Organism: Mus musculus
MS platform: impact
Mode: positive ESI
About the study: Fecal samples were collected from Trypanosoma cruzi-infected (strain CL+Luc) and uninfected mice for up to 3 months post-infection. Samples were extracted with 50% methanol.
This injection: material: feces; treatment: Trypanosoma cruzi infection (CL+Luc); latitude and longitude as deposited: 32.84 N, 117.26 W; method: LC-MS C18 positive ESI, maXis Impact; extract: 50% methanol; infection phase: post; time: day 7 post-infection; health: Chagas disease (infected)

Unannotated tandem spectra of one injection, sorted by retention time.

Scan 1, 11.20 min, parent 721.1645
mz <- c(117.0975, 175.1379, 389.2535, 409.2709, 431.2812, 438.2920, 447.2962, 460.3041, 467.3136, 489.3227, 505.3389, 549.3648, 621.4240, 679.4637, 701.4807, 701.8174, 702.1477, 721.1642)
rel_int <- c(6, 5, 5, 6, 6, 6, 7, 7, 6, 5, 6, 5, 5, 6, 8, 12, 6, 100)

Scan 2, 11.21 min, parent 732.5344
mz <- c(117.0971, 175.1385, 395.2552, 409.2698, 419.2632, 424.2756, 438.2921, 447.2956, 453.2953, 467.3130, 482.3170, 496.3328, 505.3367, 511.3376, 563.3797, 621.4204, 679.4615, 709.4728)
rel_int <- c(100, 66, 70, 77, 62, 89, 65, 93, 85, 74, 90, 64, 77, 74, 66, 72, 84, 73)

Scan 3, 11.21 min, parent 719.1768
mz <- c(117.0972, 175.1384, 389.2526, 409.2699, 433.2806, 438.2908, 447.2960, 460.3053, 467.3140, 491.3232, 505.3357, 665.4476, 679.4608, 701.4817, 716.1559, 716.4915, 716.8257, 717.1597)
rel_int <- c(33, 30, 23, 29, 24, 27, 34, 27, 27, 23, 30, 24, 31, 32, 91, 100, 77, 40)

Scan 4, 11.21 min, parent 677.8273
mz <- c(117.0969, 175.1394, 380.2484, 389.2551, 409.2696, 438.2923, 447.2953, 467.3112, 496.3324, 505.3361, 525.3535, 563.3765, 621.4218, 674.4516, 674.7004, 674.9525, 675.2028, 675.4531)
rel_int <- c(30, 16, 17, 26, 27, 33, 35, 23, 21, 29, 15, 20, 20, 53, 100, 84, 49, 27)

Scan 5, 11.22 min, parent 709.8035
mz <- c(117.0977, 447.2953, 686.8056, 687.1404, 687.4747, 687.8093, 688.1445, 688.4825, 706.1523, 706.4875, 706.8208, 707.1586, 707.4828, 707.7237, 707.8224, 707.9727, 708.2243)
rel_int <- c(4, 4, 91, 100, 67, 39, 12, 4, 52, 94, 79, 31, 22, 14, 4, 13, 7)

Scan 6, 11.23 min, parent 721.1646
mz <- c(117.0974, 380.2501, 389.2548, 409.2727, 431.2841, 433.2806, 438.2910, 447.2961, 460.3061, 467.3130, 489.3229, 496.3330, 505.3389, 621.4213, 665.4465, 679.4630, 701.8179, 721.1649)
rel_int <- c(5, 4, 4, 4, 5, 4, 6, 6, 5, 6, 5, 4, 5, 5, 5, 5, 4, 100)

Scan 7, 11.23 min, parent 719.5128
mz <- c(117.0973, 175.1383, 402.2640, 409.2729, 431.2825, 438.2911, 447.2972, 460.3048, 467.3126, 489.3248, 496.3344, 505.3370, 563.3785, 621.4210, 679.4634, 716.1596, 716.4930, 716.8282)
rel_int <- c(74, 58, 50, 51, 50, 55, 70, 51, 52, 57, 51, 52, 52, 59, 63, 69, 100, 70)

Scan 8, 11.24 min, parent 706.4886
mz <- c(175.1394, 389.2566, 409.2714, 438.2922, 447.2957, 467.3139, 496.3344, 505.3398, 525.3540, 563.3807, 621.4218, 679.4645, 686.8069, 687.1420, 687.4769, 687.8126, 702.8165, 706.4888)
rel_int <- c(7, 7, 8, 13, 9, 9, 7, 9, 7, 7, 8, 9, 52, 54, 31, 12, 8, 100)

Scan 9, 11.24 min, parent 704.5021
mz <- c(389.2548, 409.2714, 438.2935, 447.2969, 467.3134, 496.3339, 505.3380, 563.3780, 621.4237, 679.4609, 686.8085, 687.1408, 687.4745, 701.4826, 701.8174, 702.1527, 702.4858, 702.8208)
rel_int <- c(6, 6, 6, 8, 5, 5, 6, 5, 6, 6, 18, 15, 6, 95, 100, 73, 34, 14)

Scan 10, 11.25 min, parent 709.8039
mz <- c(686.8073, 687.1416, 687.4764, 687.8114, 688.1448, 706.1547, 706.4896, 706.8245, 707.1576, 707.4893, 707.7228, 707.8283, 707.9724)
rel_int <- c(43, 43, 27, 16, 6, 55, 100, 85, 36, 18, 8, 5, 5)

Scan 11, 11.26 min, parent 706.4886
mz <- c(117.0976, 380.2500, 389.2547, 409.2709, 438.2912, 447.2965, 467.3131, 496.3332, 505.3385, 525.3560, 563.3793, 621.4221, 679.4634, 686.8080, 687.1423, 687.4769, 687.8090, 706.4891)
rel_int <- c(6, 7, 7, 9, 10, 9, 8, 7, 7, 6, 6, 8, 9, 29, 25, 17, 8, 100)

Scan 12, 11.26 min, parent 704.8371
mz <- c(389.2541, 409.2713, 438.2918, 447.2974, 467.3131, 496.3317, 505.3361, 563.3777, 621.4212, 679.4638, 686.8075, 687.1434, 687.4754, 701.4830, 701.8160, 702.1519, 702.4847, 702.8215)
rel_int <- c(9, 10, 12, 12, 11, 10, 12, 10, 11, 12, 24, 24, 10, 62, 100, 63, 32, 12)

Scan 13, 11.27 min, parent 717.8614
mz <- c(117.0971, 175.1387, 389.2544, 402.2634, 409.2710, 431.2842, 433.2812, 438.2931, 447.2968, 460.3056, 467.3139, 489.3268, 491.3233, 496.3344, 505.3380, 549.3662, 621.4222, 679.4626)
rel_int <- c(100, 92, 72, 80, 75, 90, 75, 81, 95, 100, 97, 85, 68, 78, 80, 66, 66, 73)

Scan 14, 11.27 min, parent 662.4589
mz <- c(117.0971, 133.0918, 157.1274, 175.1382, 446.2900, 489.3278, 496.3300, 497.3295, 505.3309, 526.3365, 533.3509, 548.3618, 555.8718, 621.4167, 653.4126, 659.9395, 660.1891, 660.4406)
rel_int <- c(93, 74, 52, 71, 53, 58, 76, 84, 64, 51, 69, 57, 54, 73, 52, 69, 100, 67)

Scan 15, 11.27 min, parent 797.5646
mz <- c(99.0869, 117.0972, 157.1287, 175.1396, 233.1806, 389.2531, 438.2918, 447.2947, 461.2959, 467.3126, 496.3322, 505.3394, 519.3385, 548.3553, 563.3793, 737.5053, 794.2081, 795.5475)
rel_int <- c(54, 100, 66, 82, 61, 52, 50, 61, 51, 64, 51, 55, 56, 55, 55, 65, 59, 75)

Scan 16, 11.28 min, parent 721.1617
mz <- c(117.0967, 389.2530, 402.2620, 409.2697, 431.2823, 433.2785, 438.2899, 447.2947, 460.3044, 467.3105, 489.3223, 496.3334, 505.3359, 518.3448, 621.4185, 665.4453, 679.4612, 721.1620)
rel_int <- c(5, 4, 4, 4, 4, 4, 4, 5, 5, 4, 5, 4, 3, 4, 4, 4, 4, 100)

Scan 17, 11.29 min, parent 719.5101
mz <- c(117.0965, 175.1379, 389.2536, 402.2614, 409.2684, 431.2822, 433.2801, 438.2902, 447.2940, 460.3019, 489.3227, 491.3205, 496.3308, 505.3350, 607.4024, 621.4180, 665.4438, 679.4612)
rel_int <- c(89, 73, 80, 75, 71, 100, 78, 72, 88, 80, 72, 77, 70, 75, 71, 72, 84, 82)

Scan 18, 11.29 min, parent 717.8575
mz <- c(117.0969, 175.1374, 402.2622, 409.2681, 431.2815, 433.2785, 438.2898, 447.2946, 460.3044, 467.3109, 489.3234, 491.3204, 496.3312, 505.3349, 518.3446, 621.4194, 665.4451, 679.4603)
rel_int <- c(89, 72, 71, 73, 100, 88, 76, 91, 93, 84, 95, 73, 73, 72, 78, 73, 71, 80)

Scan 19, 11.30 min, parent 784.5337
mz <- c(99.0865, 117.0972, 175.1375, 380.2507, 438.2899, 439.2798, 447.2922, 467.3120, 468.3016, 496.3289, 497.3217, 505.3352, 526.3451, 555.3655, 563.3768, 735.8380, 737.4993, 784.5362)
rel_int <- c(3, 6, 4, 3, 3, 3, 3, 4, 5, 3, 4, 3, 3, 3, 3, 4, 3, 100)

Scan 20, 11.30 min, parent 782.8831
mz <- c(99.0870, 117.0972, 157.1273, 175.1376, 233.1785, 438.2886, 447.2917, 467.3100, 468.3009, 497.3218, 526.3465, 584.3832, 679.4634, 735.4992, 737.5018, 779.5264, 779.8613, 780.1949)
rel_int <- c(59, 75, 66, 92, 54, 53, 55, 53, 61, 60, 55, 56, 54, 53, 53, 100, 85, 63)

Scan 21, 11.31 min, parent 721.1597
mz <- c(117.0965, 389.2531, 402.2609, 409.2693, 431.2804, 433.2785, 438.2885, 447.2936, 460.3030, 467.3101, 489.3213, 496.3299, 505.3354, 563.3753, 621.4153, 665.4446, 679.4588, 721.1599)
rel_int <- c(4, 3, 3, 4, 4, 4, 4, 4, 5, 4, 4, 3, 4, 4, 4, 4, 4, 100)

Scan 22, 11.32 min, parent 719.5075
mz <- c(117.0966, 175.1374, 389.2525, 409.2681, 431.2819, 433.2780, 438.2899, 447.2943, 460.3017, 467.3094, 489.3206, 491.3206, 496.3315, 505.3354, 563.3770, 621.4170, 665.4453, 679.4578)
rel_int <- c(96, 92, 78, 81, 100, 85, 96, 89, 93, 79, 98, 71, 73, 85, 70, 89, 84, 94)

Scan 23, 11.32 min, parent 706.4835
mz <- c(117.0967, 175.1380, 380.2473, 389.2519, 409.2685, 438.2888, 438.7918, 447.2935, 467.3095, 467.8119, 496.3311, 496.8332, 505.3347, 525.3506, 563.3760, 621.4166, 679.4595, 706.4842)
rel_int <- c(5, 4, 5, 6, 7, 8, 4, 8, 9, 4, 7, 4, 7, 5, 6, 6, 7, 100)

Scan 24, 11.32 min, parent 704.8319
mz <- c(117.0968, 175.1376, 380.2467, 389.2516, 409.2685, 438.2895, 438.7897, 447.2937, 467.3087, 496.3298, 505.3340, 525.3515, 563.3770, 621.4166, 679.4586, 701.4771, 701.8146, 702.1476)
rel_int <- c(67, 52, 57, 71, 79, 89, 45, 100, 76, 64, 83, 59, 80, 87, 97, 56, 88, 53)

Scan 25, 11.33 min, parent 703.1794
mz <- c(117.0966, 175.1377, 380.2484, 389.2524, 409.2687, 438.2891, 447.2935, 467.3098, 467.8099, 496.3304, 496.8316, 505.3348, 525.3511, 554.3712, 563.3767, 621.4174, 679.4598, 701.4778)
rel_int <- c(56, 44, 61, 69, 77, 100, 87, 88, 44, 78, 37, 81, 52, 43, 66, 82, 89, 61)

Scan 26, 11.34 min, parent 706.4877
mz <- c(117.0972, 175.1387, 380.2498, 389.2536, 409.2704, 438.2918, 447.2949, 467.3120, 467.8135, 496.3326, 496.8348, 505.3365, 525.3531, 554.3741, 563.3777, 621.4203, 679.4631, 706.4879)
rel_int <- c(4, 4, 5, 6, 7, 8, 8, 8, 4, 7, 4, 6, 5, 3, 6, 7, 8, 100)

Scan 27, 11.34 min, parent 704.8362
mz <- c(117.0975, 175.1385, 186.1301, 380.2500, 389.2545, 409.2701, 438.2910, 438.7923, 447.2957, 467.3121, 467.8135, 496.3329, 505.3364, 525.3536, 563.3782, 621.4204, 679.4634, 701.8155)
rel_int <- c(68, 51, 36, 54, 74, 75, 86, 41, 94, 84, 44, 67, 90, 54, 81, 89, 100, 47)

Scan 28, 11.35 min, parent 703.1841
mz <- c(117.0974, 175.1384, 380.2492, 389.2551, 409.2703, 438.2911, 438.7930, 447.2953, 467.3119, 496.3328, 496.8343, 505.3370, 525.3531, 554.3757, 563.3798, 621.4197, 679.4628, 701.4796)
rel_int <- c(60, 47, 65, 78, 86, 96, 47, 100, 97, 84, 45, 82, 60, 45, 73, 80, 94, 43)

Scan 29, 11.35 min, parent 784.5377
mz <- c(117.0971, 175.1382, 410.2611, 438.2938, 439.2835, 447.2933, 467.3118, 468.3053, 496.3309, 497.3238, 497.8222, 505.3347, 526.3414, 555.3657, 621.4214, 679.4612, 739.4891, 784.5377)
rel_int <- c(4, 4, 3, 5, 5, 3, 4, 5, 3, 5, 3, 3, 4, 3, 4, 4, 3, 100)

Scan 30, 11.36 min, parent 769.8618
mz <- c(117.0974, 157.1288, 175.1386, 389.2532, 409.2702, 417.2661, 438.2923, 446.2887, 447.2940, 467.3117, 475.3101, 504.3307, 562.3709, 679.4621, 721.1643, 721.5004, 737.5056, 769.8627)
rel_int <- c(4, 3, 3, 3, 3, 4, 5, 4, 4, 3, 3, 4, 3, 3, 3, 3, 3, 100)
